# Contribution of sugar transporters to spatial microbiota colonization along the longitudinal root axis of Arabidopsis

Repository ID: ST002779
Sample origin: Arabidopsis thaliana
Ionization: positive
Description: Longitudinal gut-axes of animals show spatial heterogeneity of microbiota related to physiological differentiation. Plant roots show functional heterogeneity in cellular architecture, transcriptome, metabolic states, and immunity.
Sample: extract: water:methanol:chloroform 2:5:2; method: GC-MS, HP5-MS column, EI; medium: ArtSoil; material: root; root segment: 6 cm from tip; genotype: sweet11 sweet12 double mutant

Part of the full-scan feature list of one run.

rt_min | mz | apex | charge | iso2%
14.91 | 175.0 | 3.6e3 | - | -
14.91 | 376.1 | 3.1e3 | 1 | 17
14.91 | 300.1 | 2.9e3 | - | -
14.91 | 337.1 | 2.7e3 | 1 | 25
14.91 | 246.1 | 2.4e3 | - | -
14.91 | 273.1 | 2.2e3 | - | -
14.91 | 203.0 | 3.6e3 | - | -
14.91 | 83.0 | 2.5e3 | - | -
14.92 | 268.1 | 4.3e3 | - | -
14.93 | 202.1 | 9.2e3 | - | -
14.93 | 328.1 | 4.7e3 | 1 | -
14.95 | 355.1 | 2.5e3 | - | -
14.95 | 280.1 | 1.9e4 | 1 | 14
14.95 | 100.0 | 1.4e4 | - | -
14.95 | 179.0 | 1.0e4 | - | -
14.95 | 354.2 | 5.9e3 | - | -
14.95 | 382.1 | 4.0e3 | 1 | 17
14.95 | 180.0 | 2.5e3 | - | -
14.97 | 245.0 | 2.6e3 | - | -
14.97 | 299.2 | 3.2e3 | - | -
15.01 | 244.1 | 6.9e3 | - | -
15.01 | 331.1 | 3.6e3 | - | -
15.01 | 117.0 | 1.1e4 | - | -
15.01 | 306.1 | 2.8e3 | - | -
15.02 | 307.1 | 1.3e4 | 1 | 15
15.02 | 204.1 | 9.8e3 | - | -
15.02 | 157.0 | 7.6e3 | - | -
15.02 | 191.0 | 7.5e3 | - | -
15.02 | 189.0 | 6.8e3 | - | -
15.02 | 305.1 | 5.0e3 | - | -
15.02 | 219.1 | 4.2e3 | - | -
15.02 | 277.1 | 3.8e3 | - | -
15.02 | 103.0 | 1.7e4 | 1 | -
15.02 | 218.1 | 9.9e3 | - | -
15.02 | 129.0 | 6.9e3 | - | -
15.02 | 229.1 | 5.9e3 | - | -
15.02 | 231.0 | 3.7e3 | - | -
15.02 | 345.1 | 3.6e3 | 1 | 22
15.02 | 291.0 | 2.7e3 | - | -
15.02 | 421.2 | 2.5e3 | 1 | -
15.02 | 230.1 | 2.1e3 | - | -
15.02 | 268.1 | 2.6e3 | 1 | -
15.07 | 188.0 | 3.5e3 | - | -
15.08 | 160.0 | 3.1e3 | - | -
15.09 | 259.0 | 3.2e3 | - | -
15.09 | 335.1 | 2.0e3 | 1 | -
15.09 | 333.1 | 1.3e4 | - | -
15.09 | 232.0 | 2.2e3 | - | -
15.09 | 117.0 | 9.7e3 | - | -
15.09 | 345.1 | 3.8e3 | - | -
15.09 | 331.1 | 2.9e3 | - | -
15.09 | 260.0 | 2.0e3 | - | -
15.10 | 205.1 | 1.3e4 | 1 | -
15.10 | 334.1 | 6.0e3 | - | -
15.10 | 359.1 | 4.2e3 | - | -
15.10 | 215.0 | 2.8e3 | - | -
15.10 | 361.1 | 2.7e3 | 1 | -
15.10 | 304.1 | 2.5e3 | - | -
15.10 | 449.2 | 2.4e3 | - | -
15.10 | 450.2 | 2.6e3 | - | -
15.13 | 461.0 | 1.2e4 | 1 | -
15.13 | 325.0 | 9.5e3 | 1 | -
15.13 | 191.0 | 5.2e3 | - | -
15.13 | 145.0 | 3.7e3 | - | -
15.13 | 279.1 | 3.3e3 | - | -
15.13 | 477.0 | 2.7e3 | 1 | 17
15.13 | 87.0 | 2.3e3 | - | -
15.13 | 431.1 | 1.7e4 | 1 | 11
15.13 | 295.1 | 1.4e4 | 1 | 23
15.13 | 327.0 | 1.2e4 | 1 | 21
15.13 | 267.0 | 1.1e4 | 1 | 17
15.13 | 401.0 | 9.2e3 | 1 | 27
15.13 | 475.0 | 7.5e3 | - | -
15.13 | 399.0 | 7.5e3 | 1 | -
15.13 | 265.0 | 6.3e3 | 1 | -
15.13 | 459.0 | 5.1e3 | 1 | -
15.13 | 369.1 | 4.0e3 | 1 | -
15.13 | 533.0 | 4.0e3 | 1 | -
15.13 | 476.0 | 3.9e3 | - | -
15.13 | 462.9 | 3.8e3 | 1 | 14
15.13 | 384.9 | 3.3e3 | 1 | -
15.13 | 249.0 | 3.2e3 | - | -
15.13 | 192.9 | 2.9e3 | - | -
15.13 | 339.0 | 2.7e3 | - | -
15.13 | 487.1 | 2.5e3 | 1 | -
15.13 | 250.9 | 2.5e3 | - | -
15.13 | 489.0 | 2.4e3 | 1 | -
15.13 | 413.0 | 2.2e3 | 1 | -
15.17 | 361.1 | 3.5e3 | 1 | 20
15.18 | 217.1 | 1.4e4 | - | -
15.28 | 227.1 | 8.0e3 | 1 | -
15.28 | 353.1 | 4.0e3 | 1 | 20
15.29 | 246.0 | 2.3e3 | - | -
15.32 | 333.1 | 4.1e3 | 1 | 15
15.32 | 292.1 | 3.2e3 | - | -
15.33 | 220.0 | 2.2e3 | - | -
15.33 | 129.0 | 1.3e4 | - | -
15.33 | 189.0 | 1.2e4 | - | -
15.33 | 117.0 | 8.3e3 | - | -
15.33 | 305.1 | 6.7e3 | 1 | 20
15.33 | 231.1 | 5.6e3 | - | -
15.33 | 319.1 | 5.2e3 | 1 | 24
15.33 | 203.1 | 5.2e3 | - | -
15.33 | 221.0 | 4.7e3 | 1 | 17
15.33 | 243.1 | 4.5e3 | - | -
15.33 | 157.0 | 3.8e3 | - | -
15.33 | 190.1 | 3.7e3 | - | -
15.33 | 175.0 | 2.7e3 | - | -
15.33 | 332.2 | 2.1e3 | - | -
15.34 | 103.0 | 1.1e4 | 1 | -
15.34 | 133.0 | 1.0e4 | - | -
15.34 | 361.1 | 5.7e3 | 1 | 18
15.34 | 143.0 | 4.2e3 | - | -
15.34 | 291.1 | 4.0e3 | - | -
15.34 | 345.0 | 3.9e3 | 1 | -
15.34 | 169.0 | 3.8e3 | - | -
15.34 | 435.2 | 3.7e3 | 1 | 24
15.34 | 317.1 | 2.7e3 | - | -
15.34 | 271.1 | 2.6e3 | - | -
15.34 | 229.0 | 2.1e3 | - | -
15.39 | 291.1 | 4.5e3 | - | -
15.39 | 247.1 | 2.3e3 | 1 | -
15.39 | 201.0 | 2.3e3 | - | -
15.39 | 361.1 | 2.0e3 | 1 | -
15.44 | 293.2 | 8.7e3 | 1 | 11
15.46 | 340.0 | 2.3e3 | - | -
15.46 | 211.0 | 4.3e3 | 1 | 15
15.46 | 243.0 | 3.0e3 | - | -
15.47 | 397.1 | 2.4e3 | 1 | 18
15.48 | 447.1 | 2.5e3 | 1 | 25
15.49 | 332.1 | 2.3e3 | - | -
15.50 | 327.1 | 3.6e3 | 1 | 30
15.51 | 230.1 | 3.4e3 | - | -
15.51 | 174.1 | 2.2e3 | - | -
15.53 | 117.0 | 1.5e4 | - | -
15.53 | 161.1 | 3.6e3 | 1 | -
15.53 | 116.0 | 7.7e3 | - | -
15.53 | 156.0 | 4.2e3 | - | -
15.53 | 128.0 | 3.7e3 | - | -
15.53 | 272.1 | 2.4e3 | - | -
15.53 | 361.2 | 1.6e4 | 1 | 17
15.53 | 247.1 | 2.9e3 | - | -
15.53 | 102.0 | 2.6e3 | - | -
15.54 | 286.2 | 8.0e3 | 1 | 9
15.55 | 143.0 | 5.2e3 | - | -
15.55 | 231.1 | 2.4e3 | - | -
15.55 | 189.0 | 1.1e4 | - | -
15.55 | 129.0 | 8.7e3 | - | -
15.55 | 191.0 | 7.6e3 | - | -
15.55 | 157.1 | 7.5e3 | - | -
15.55 | 435.2 | 6.1e3 | - | -
15.55 | 190.0 | 3.1e3 | - | -
15.55 | 220.1 | 3.0e3 | - | -
15.55 | 423.2 | 2.4e3 | 1 | 18
15.55 | 103.1 | 1.8e4 | 1 | -
15.55 | 307.1 | 1.1e4 | 1 | 14
15.55 | 204.1 | 9.9e3 | - | -
15.55 | 359.1 | 9.8e3 | 1 | -
15.55 | 277.1 | 9.4e3 | - | -
15.55 | 433.2 | 8.5e3 | 1 | -
15.55 | 331.1 | 5.8e3 | 1 | -
15.55 | 229.1 | 5.6e3 | - | -
15.55 | 291.1 | 4.1e3 | - | -
15.55 | 245.1 | 3.8e3 | 1 | -
15.55 | 278.1 | 3.4e3 | - | -
15.55 | 345.1 | 3.4e3 | - | -
15.55 | 279.1 | 2.2e3 | 1 | -
15.56 | 406.2 | 2.0e3 | - | -
15.56 | 436.2 | 2.6e3 | - | -
15.57 | 297.1 | 3.7e3 | 1 | -
15.58 | 270.2 | 5.1e3 | - | -
15.58 | 221.1 | 1.7e4 | 1 | 15
15.58 | 295.1 | 8.4e3 | - | -
15.58 | 281.0 | 6.5e3 | 1 | -
15.58 | 369.1 | 3.5e3 | - | -
15.58 | 355.0 | 2.0e3 | - | -
15.59 | 296.1 | 3.2e3 | - | -
15.60 | 140.0 | 1.3e4 | - | -
15.60 | 170.0 | 2.4e3 | - | -
15.61 | 246.0 | 3.7e3 | 1 | 20
15.61 | 290.0 | 2.5e3 | - | -
15.63 | 88.0 | 2.4e3 | - | -
15.63 | 67.1 | 1.6e4 | - | -
15.63 | 72.1 | 1.5e4 | - | -
15.63 | 61.0 | 1.3e4 | 1 | 10
15.63 | 71.1 | 1.3e4 | - | -
15.63 | 85.1 | 1.1e4 | - | -
15.63 | 173.1 | 8.7e3 | - | -
15.63 | 70.1 | 8.6e3 | - | -
15.63 | 188.1 | 8.5e3 | - | -
15.63 | 112.1 | 7.9e3 | - | -
15.63 | 135.1 | 7.3e3 | - | -
15.63 | 115.0 | 6.2e3 | - | -
15.63 | 101.0 | 6.2e3 | - | -
15.63 | 195.1 | 6.1e3 | - | -
15.63 | 230.1 | 6.0e3 | - | -
15.63 | 96.1 | 6.0e3 | - | -
15.63 | 174.1 | 5.4e3 | - | -
15.63 | 255.1 | 5.2e3 | 1 | -
15.63 | 91.0 | 4.8e3 | - | -
